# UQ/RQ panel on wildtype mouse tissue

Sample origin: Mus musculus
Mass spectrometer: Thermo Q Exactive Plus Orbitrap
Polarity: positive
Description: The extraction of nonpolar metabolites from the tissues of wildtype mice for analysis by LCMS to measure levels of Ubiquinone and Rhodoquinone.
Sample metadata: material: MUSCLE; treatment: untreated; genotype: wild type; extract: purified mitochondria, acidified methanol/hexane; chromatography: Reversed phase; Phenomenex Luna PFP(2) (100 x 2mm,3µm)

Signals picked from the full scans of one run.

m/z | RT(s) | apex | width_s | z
990.733 | 412 | 1.7e4 | 14 | 1
643.518 | 412 | 1.6e4 | 79 | -
619.436 | 412 | 1.3e4 | 6 | -
601.530 | 413 | 4.0e4 | 6 | -
964.713 | 414 | 4.0e4 | 11 | -
602.524 | 414 | 2.3e4 | 7 | -
704.519 | 414 | 2.0e4 | 163 | -
746.563 | 414 | 1.7e4 | 41 | -
814.643 | 414 | 1.3e4 | 13 | -
691.501 | 414 | 1.3e4 | 10 | -
656.525 | 414 | 1.8e4 | 158 | -
864.797 | 414 | 1.3e4 | 10 | -
647.455 | 414 | 1.2e4 | 12 | -
700.557 | 415 | 2.0e4 | 66 | -
677.477 | 415 | 1.8e4 | 15 | -
966.720 | 415 | 1.5e4 | 6 | -
949.728 | 415 | 1.3e4 | 6 | -
748.552 | 415 | 2.1e4 | 51 | -
904.850 | 415 | 2.1e4 | 6 | -
751.526 | 415 | 2.1e4 | 20 | -
753.507 | 415 | 2.0e4 | 14 | -
940.718 | 415 | 2.0e4 | 6 | -
746.551 | 415 | 1.4e4 | 17 | -
703.531 | 415 | 1.4e4 | 28 | -
645.496 | 415 | 1.2e4 | 4 | -
839.774 | 417 | 1.3e4 | 25 | 1
837.589 | 417 | 1.3e4 | 32 | -
833.116 | 417 | 1.2e4 | 5 | -
853.173 | 417 | 4.1e4 | 7 | 1
618.633 | 417 | 2.7e4 | 47 | -
874.261 | 417 | 2.6e4 | 10 | -
875.263 | 417 | 2.3e4 | 7 | 1
767.531 | 417 | 2.0e4 | 65 | -
683.639 | 417 | 2.0e4 | 18 | -
689.526 | 417 | 1.8e4 | 35 | -
914.727 | 417 | 1.8e4 | 6 | -
883.252 | 417 | 1.5e4 | 9 | -
930.862 | 417 | 1.4e4 | 10 | -
719.544 | 417 | 1.4e4 | 13 | -
833.576 | 417 | 1.4e4 | 10 | -
648.460 | 417 | 1.3e4 | 6 | -
650.439 | 417 | 1.3e4 | 12 | -
819.597 | 417 | 1.2e4 | 8 | -
899.747 | 418 | 1.6e4 | 6 | -
631.548 | 419 | 2.5e4 | 19 | -
732.559 | 419 | 2.3e4 | 31 | -
661.506 | 419 | 2.3e4 | 18 | -
886.706 | 419 | 1.9e4 | 9 | -
884.251 | 419 | 1.6e4 | 8 | 1
700.547 | 419 | 1.5e4 | 4 | -
878.821 | 419 | 1.5e4 | 11 | -
777.582 | 419 | 1.4e4 | 7 | -
612.505 | 419 | 1.4e4 | 29 | -
639.410 | 419 | 1.3e4 | 9 | -
747.546 | 419 | 1.3e4 | 14 | -
952.838 | 419 | 1.2e4 | 10 | 1
610.615 | 420 | 4.3e4 | 25 | -
669.423 | 420 | 2.5e4 | 67 | 1
730.563 | 420 | 2.4e4 | 55 | -
629.502 | 420 | 1.8e4 | 104 | -
856.742 | 420 | 1.8e4 | 8 | -
887.693 | 420 | 1.7e4 | 10 | -
791.559 | 420 | 1.5e4 | 6 | -
797.541 | 420 | 1.3e4 | 5 | -
640.606 | 420 | 3.4e4 | 13 | -
710.663 | 420 | 1.4e4 | 14 | -
851.800 | 421 | 2.4e4 | 6 | -
824.777 | 421 | 1.7e4 | 5 | -
945.721 | 421 | 1.2e4 | 9 | -
617.470 | 422 | 1.8e4 | 40 | 1
724.507 | 422 | 1.3e4 | 12 | -
915.701 | 422 | 1.3e4 | 9 | -
792.592 | 422 | 2.5e4 | 22 | -
649.447 | 422 | 1.8e4 | 9 | -
744.583 | 422 | 1.7e4 | 36 | -
721.503 | 422 | 1.6e4 | 71 | -
814.632 | 422 | 1.4e4 | 3 | -
611.619 | 423 | 2.2e4 | 15 | -
891.682 | 423 | 1.8e4 | 18 | -
868.701 | 423 | 1.7e4 | 8 | -
690.523 | 423 | 1.4e4 | 14 | -
915.687 | 423 | 1.4e4 | 10 | -
885.689 | 424 | 2.5e4 | 22 | -
703.401 | 425 | 2.0e4 | 6 | -
884.680 | 425 | 2.0e4 | 22 | -
936.720 | 425 | 1.7e4 | 12 | -
872.743 | 425 | 1.5e4 | 8 | -
733.554 | 425 | 1.4e4 | 9 | -
622.444 | 425 | 1.2e4 | 7 | -
714.644 | 425 | 4.9e4 | 7 | 1
801.699 | 425 | 1.2e4 | 7 | -
850.803 | 427 | 1.3e4 | 5 | -
759.758 | 428 | 1.6e4 | 8 | -
910.699 | 428 | 2.0e4 | 13 | -
731.488 | 428 | 1.8e4 | 24 | -
776.789 | 430 | 3.2e4 | 10 | 1
879.775 | 430 | 1.9e4 | 9 | -
796.546 | 430 | 1.6e4 | 6 | -
781.747 | 430 | 3.2e4 | 13 | 1
804.823 | 430 | 1.9e4 | 10 | 1
647.471 | 431 | 1.3e4 | 4 | -
601.468 | 432 | 1.7e4 | 25 | -
867.734 | 433 | 3.9e4 | 5 | -
777.787 | 433 | 1.2e4 | 7 | 1
890.825 | 433 | 2.0e4 | 9 | -
888.806 | 434 | 3.6e4 | 9 | 1
862.785 | 434 | 3.2e4 | 8 | 1
894.729 | 434 | 3.2e4 | 5 | -
751.527 | 434 | 2.0e4 | 23 | -
910.714 | 435 | 2.6e4 | 6 | -
920.708 | 435 | 2.6e4 | 22 | -
727.458 | 435 | 1.8e4 | 7 | -
886.698 | 435 | 1.6e4 | 32 | 1
749.550 | 435 | 1.3e4 | 41 | -
899.748 | 435 | 1.2e4 | 6 | -
933.694 | 435 | 1.3e4 | 6 | -
674.508 | 435 | 1.3e4 | 26 | -
868.721 | 436 | 2.2e4 | 7 | -
836.769 | 436 | 2.0e4 | 9 | 1
638.616 | 436 | 2.6e4 | 11 | -
727.463 | 436 | 2.3e4 | 157 | -
682.484 | 436 | 2.2e4 | 39 | -
857.678 | 436 | 2.1e4 | 10 | -
858.682 | 436 | 1.9e4 | 7 | 1
666.464 | 436 | 1.8e4 | 53 | -
648.470 | 436 | 1.6e4 | 19 | -
643.525 | 436 | 1.5e4 | 9 | -
811.566 | 436 | 1.4e4 | 47 | -
943.703 | 436 | 1.4e4 | 10 | -
864.794 | 436 | 1.3e4 | 15 | -
639.415 | 436 | 1.2e4 | 18 | -
885.693 | 437 | 3.0e4 | 21 | -
884.699 | 437 | 2.8e4 | 11 | -
935.710 | 437 | 2.6e4 | 28 | 1
726.456 | 437 | 2.5e4 | 86 | -
907.669 | 437 | 2.0e4 | 6 | -
865.664 | 437 | 1.6e4 | 29 | -
938.721 | 437 | 1.6e4 | 13 | 1
872.747 | 437 | 1.5e4 | 7 | -
945.718 | 437 | 1.4e4 | 11 | -
947.742 | 437 | 1.4e4 | 5 | -
655.381 | 437 | 1.4e4 | 15 | -
880.607 | 437 | 1.4e4 | 4 | -
837.766 | 437 | 1.2e4 | 13 | -
841.738 | 438 | 1.8e4 | 7 | -
687.548 | 438 | 1.3e4 | 33 | -
842.722 | 439 | 1.2e4 | 7 | -
909.689 | 440 | 2.8e4 | 6 | -
753.516 | 440 | 1.8e4 | 14 | -
879.759 | 440 | 1.3e4 | 7 | -
677.488 | 441 | 1.6e4 | 13 | -
626.667 | 442 | 3.6e4 | 28 | -
749.539 | 442 | 1.3e4 | 10 | -
719.542 | 443 | 1.2e4 | 7 | -
733.546 | 444 | 1.3e4 | 28 | 1
817.450 | 445 | 2.7e4 | 40 | -
879.598 | 445 | 2.6e4 | 14 | 1
732.558 | 445 | 2.3e4 | 22 | -
627.666 | 445 | 2.1e4 | 14 | -
835.586 | 445 | 2.0e4 | 8 | -
649.448 | 445 | 1.9e4 | 3 | -
892.688 | 445 | 1.9e4 | 15 | -
918.700 | 445 | 1.8e4 | 41 | -
858.670 | 445 | 1.7e4 | 12 | -
819.601 | 445 | 1.6e4 | 16 | -
707.484 | 445 | 1.5e4 | 9 | -
945.725 | 445 | 1.4e4 | 21 | -
837.589 | 445 | 1.4e4 | 37 | -
775.575 | 445 | 1.4e4 | 22 | -
622.441 | 445 | 1.4e4 | 4 | -
705.508 | 445 | 1.3e4 | 5 | -
813.626 | 445 | 1.3e4 | 6 | -
643.371 | 445 | 1.2e4 | 48 | -
721.501 | 446 | 1.5e4 | 9 | -
791.560 | 446 | 1.3e4 | 32 | -
949.764 | 446 | 3.2e4 | 9 | -
992.744 | 446 | 2.0e4 | 10 | 1
975.761 | 446 | 1.6e4 | 23 | -
931.863 | 446 | 1.5e4 | 9 | -
932.880 | 447 | 1.4e4 | 9 | -
968.720 | 447 | 1.3e4 | 11 | -
933.802 | 448 | 4.0e4 | 7 | 1
928.855 | 448 | 2.8e4 | 9 | 1
965.727 | 448 | 3.2e4 | 13 | -
967.728 | 449 | 2.5e4 | 12 | -
835.567 | 449 | 2.1e4 | 9 | -
648.464 | 449 | 1.5e4 | 8 | -
927.728 | 449 | 1.4e4 | 6 | -
612.504 | 449 | 1.3e4 | 11 | -
716.552 | 449 | 2.7e4 | 156 | 1
796.527 | 449 | 2.0e4 | 45 | -
601.478 | 449 | 1.6e4 | 7 | -
633.461 | 449 | 1.6e4 | 33 | -
753.520 | 449 | 1.6e4 | 6 | -
814.639 | 449 | 1.5e4 | 4 | -
773.444 | 450 | 2.8e4 | 9 | -
700.557 | 450 | 1.9e4 | 20 | -
790.588 | 450 | 1.4e4 | 46 | -
652.451 | 450 | 1.4e4 | 15 | -
966.731 | 451 | 3.2e4 | 12 | -
